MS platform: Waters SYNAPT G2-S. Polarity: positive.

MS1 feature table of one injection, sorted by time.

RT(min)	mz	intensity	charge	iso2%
12.27	433.330	2.8e2	-	-
12.27	927.714	2.8e2	-	-
12.27	419.318	2.7e2	-	-
12.27	199.073	2.4e2	-	-
12.27	1021.370	2.3e2	-	-
12.27	629.549	2.3e2	-	-
12.28	415.321	3.2e2	-	-
12.28	517.369	4.4e2	-	-
12.28	954.720	3.5e2	-	-
12.29	409.284	3.0e2	-	-
12.29	139.124	2.5e2	-	-
12.29	1035.399	4.5e2	-	-
12.29	731.436	4.2e2	-	-
12.29	547.235	4.1e2	-	-
12.29	281.247	3.6e2	-	-
12.29	561.398	3.4e2	-	-
12.29	441.298	2.9e2	-	-
12.29	372.346	4.3e2	-	-
12.29	581.342	3.5e2	-	-
12.29	282.279	3.3e2	-	-
12.29	910.715	2.4e2	-	-
12.29	635.284	2.4e2	-	-
12.29	793.675	2.3e2	-	-
12.30	473.345	4.2e2	-	-
12.30	554.781	4.1e2	-	-
12.30	780.669	3.7e2	-	-
12.30	526.317	3.5e2	-	-
12.30	443.335	3.4e2	-	-
12.30	954.732	3.2e2	-	-
12.30	399.357	3.9e2	-	-
12.30	1132.787	3.3e2	-	-
12.30	892.550	4.5e2	-	-
12.30	804.474	3.3e2	-	-
12.30	503.205	3.2e2	-	-
12.30	371.328	3.0e2	-	-
12.30	121.029	2.7e2	-	-
12.30	399.327	2.5e2	-	-
12.30	369.351	2.4e2	-	-
12.31	577.515	4.1e2	-	-
12.31	604.326	3.2e2	-	-
12.31	618.617	2.9e2	-	-
12.31	343.228	2.7e2	-	-
12.31	941.698	2.3e2	-	-
12.31	421.354	4.3e2	-	-
12.31	171.150	3.3e2	-	-
12.31	345.248	3.3e2	-	-
12.31	912.730	2.7e2	-	-
12.31	393.307	5.1e2	-	-
12.31	577.308	4.4e2	-	-
12.31	407.333	3.0e2	-	-
12.31	655.567	2.8e2	-	-
12.31	575.505	2.6e2	-	-
12.32	929.727	4.3e2	-	-
12.32	790.542	2.6e2	-	-
12.32	151.098	2.5e2	-	-
12.32	468.385	5.7e2	-	-
12.32	623.295	3.9e2	-	-
12.32	631.573	3.5e2	-	-
12.32	547.234	3.3e2	-	-
12.32	139.123	2.7e2	-	-
12.33	187.144	4.1e2	-	-
12.33	603.325	3.6e2	-	-
12.33	797.627	2.5e2	-	-
12.33	204.086	2.4e2	-	-
12.33	575.287	3.5e2	-	-
12.33	329.318	3.3e2	-	-
12.33	955.727	2.7e2	-	-
12.33	384.334	2.7e2	-	-
12.33	241.235	2.4e2	-	-
12.33	133.086	2.4e2	-	-
12.33	1108.556	2.2e2	-	-
12.33	163.076	5.0e2	-	-
12.33	849.515	3.6e2	-	-
12.33	473.348	2.9e2	-	-
12.33	761.464	2.6e2	-	-
12.34	301.141	5.7e2	-	-
12.34	341.305	4.4e2	-	-
12.34	540.448	3.7e2	-	-
12.34	321.240	3.3e2	-	-
12.34	1131.777	2.7e2	-	-
12.34	645.502	2.5e2	-	-
12.34	489.663	2.5e2	-	-
12.34	909.723	2.5e2	-	-
12.34	732.548	2.4e2	-	-
12.34	557.444	4.4e2	-	-
12.34	766.667	3.5e2	-	-
12.34	580.542	3.3e2	-	-
12.34	296.296	2.9e2	-	-
12.34	793.676	2.9e2	-	-
12.34	893.542	2.8e2	-	-
12.34	551.289	2.6e2	-	-
12.34	194.117	2.5e2	-	-
12.34	140.002	2.5e2	-	-
12.34	1034.367	5.2e2	-	-
12.34	760.462	3.7e2	-	-
12.34	511.185	3.4e2	-	-
12.34	437.316	3.1e2	-	-
12.34	1020.376	2.6e2	-	-
12.35	350.254	5.2e2	-	-
12.35	805.493	4.5e2	-	-
12.35	935.726	2.4e2	-	-
12.35	482.404	3.0e2	-	-
12.35	335.278	2.7e2	-	-
12.35	1108.549	2.4e2	-	-
12.35	657.583	2.4e2	-	-
12.35	936.572	3.7e2	-	-
12.35	607.559	3.4e2	-	-
12.35	761.474	3.0e2	-	-
12.36	716.429	3.0e2	-	-
12.36	433.335	2.9e2	-	-
12.36	688.521	2.5e2	-	-
12.36	744.440	2.3e2	-	-
12.36	583.321	3.5e2	-	-
12.36	453.282	3.3e2	-	-
12.36	956.727	2.5e2	-	-
12.36	623.796	2.4e2	-	-
12.36	351.100	2.3e2	-	-
12.36	385.296	2.3e2	-	-
12.36	451.364	2.2e2	-	-
12.37	428.036	3.3e2	-	-
12.37	473.340	3.1e2	-	-
12.37	385.175	2.7e2	-	-
12.37	1034.397	4.1e2	-	-
12.37	584.474	3.5e2	-	-
12.37	730.931	3.1e2	2	-
12.37	369.354	2.7e2	-	-
12.37	791.563	5.1e2	-	-
12.37	518.700	3.4e2	-	-
12.37	290.087	3.2e2	-	-
12.37	345.246	2.4e2	-	-
12.38	644.494	3.8e2	-	-
12.38	619.318	3.6e2	-	-
12.38	929.709	3.3e2	-	-
12.38	366.140	3.1e2	-	-
12.38	551.503	2.5e2	-	-
12.38	140.003	2.4e2	-	-
12.38	631.574	3.6e2	-	-
12.38	930.738	2.6e2	-	-
12.38	910.719	2.6e2	-	-
12.38	301.286	4.6e2	1	-
12.38	457.300	3.6e2	-	-
12.38	927.703	3.6e2	-	-
12.38	532.386	2.7e2	-	-
12.38	139.123	2.6e2	-	-
12.38	885.720	2.5e2	-	-
12.38	413.265	2.5e2	-	-
12.39	105.034	5.6e2	-	-
12.39	911.726	4.9e2	-	-
12.39	716.437	3.6e2	-	-
12.39	282.280	2.9e2	-	-
12.39	928.732	2.8e2	-	-
12.39	565.314	2.5e2	-	-
12.39	898.611	2.5e2	-	-
12.39	341.305	5.4e2	-	-
12.39	457.308	4.7e2	-	-
12.39	369.351	3.0e2	-	-
12.39	632.568	2.8e2	-	-
12.39	479.273	2.4e2	-	-
12.40	413.290	5.4e2	-	-
12.40	363.312	3.9e2	-	-
12.40	372.348	3.6e2	-	-
12.40	702.496	3.5e2	-	-
12.40	622.338	2.8e2	-	-
12.40	941.707	2.4e2	-	-
12.40	583.326	3.1e2	-	-
12.41	111.092	4.8e2	-	-
12.41	304.302	3.0e2	-	-
12.41	912.726	2.8e2	-	-
12.41	366.136	2.4e2	-	-
12.41	812.545	2.4e2	-	-
12.41	570.455	2.3e2	-	-
12.42	658.477	3.4e2	-	-
12.42	1035.378	3.5e2	1	-
12.42	954.733	3.0e2	-	-
12.42	205.087	2.7e2	-	-
12.42	942.715	2.7e2	-	-
12.42	192.160	2.6e2	-	-
12.42	194.118	2.5e2	-	-
12.43	955.744	4.7e2	-	-
12.43	929.722	4.3e2	-	-
12.43	341.094	3.1e2	-	-
12.43	618.616	2.8e2	-	-
12.43	204.088	2.8e2	-	-
12.43	279.280	2.7e2	-	-
12.43	658.470	2.6e2	-	-
12.43	945.787	2.6e2	-	-
12.43	1157.809	2.4e2	-	-
12.43	400.257	5.0e2	-	-
12.43	943.711	4.3e2	-	-
12.43	333.330	3.8e2	-	-
12.43	526.433	2.5e2	-	-
12.43	1006.358	2.3e2	-	-
12.44	631.565	5.6e2	-	-
12.44	336.128	4.3e2	-	-
12.45	281.248	2.4e2	-	-
12.45	443.184	2.4e2	-	-
12.45	1034.393	4.3e2	-	-
12.45	91.055	3.8e2	-	-
12.45	930.746	3.5e2	-	-
12.45	366.278	2.5e2	-	-
